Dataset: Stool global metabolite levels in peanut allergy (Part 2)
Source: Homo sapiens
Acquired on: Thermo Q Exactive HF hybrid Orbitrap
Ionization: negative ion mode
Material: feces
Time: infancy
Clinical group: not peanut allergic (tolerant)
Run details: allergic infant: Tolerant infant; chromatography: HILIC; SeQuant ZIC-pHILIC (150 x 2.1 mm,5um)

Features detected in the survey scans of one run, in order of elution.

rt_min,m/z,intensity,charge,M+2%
4.95,509.269,3.4e4,-,-
4.98,174.499,1.9e5,-,-
4.98,121.012,5.4e4,-,-
4.98,351.007,4.1e4,-,-
5.00,179.037,1.3e5,-,-
5.00,154.061,8.8e4,-,-
5.00,435.864,6.2e4,-,-
5.00,316.151,3.7e4,-,-
5.00,76.969,3.5e4,-,-
5.02,88.039,4.7e4,-,-
5.02,98.024,4.6e4,-,-
5.02,80.964,3.8e4,-,-
5.04,129.055,7.2e4,-,-
5.04,174.994,7.1e4,-,-
5.04,126.038,7.0e4,-,-
5.04,655.302,5.9e4,-,-
5.04,256.236,5.4e4,-,-
5.04,646.805,5.2e4,-,-
5.04,271.130,4.4e4,-,-
5.07,115.075,2.7e5,-,-
5.07,319.576,1.6e5,-,-
5.07,251.112,1.0e5,-,-
5.07,529.265,9.4e4,2,-
5.07,383.034,7.6e4,-,-
5.07,186.022,7.5e4,-,-
5.07,259.155,6.1e4,-,-
5.07,120.020,5.7e4,-,-
5.07,89.051,5.2e4,-,-
5.07,99.008,4.9e4,-,-
5.07,272.086,4.6e4,-,-
5.07,450.252,4.5e4,-,-
5.07,256.118,3.7e4,-,-
5.09,143.107,1.9e5,-,-
5.09,135.044,1.1e5,-,-
5.09,171.138,1.0e5,-,-
5.09,220.061,7.3e4,-,-
5.09,203.055,7.0e4,-,-
5.09,123.901,6.8e4,-,-
5.09,279.135,5.3e4,-,-
5.09,128.034,5.0e4,-,-
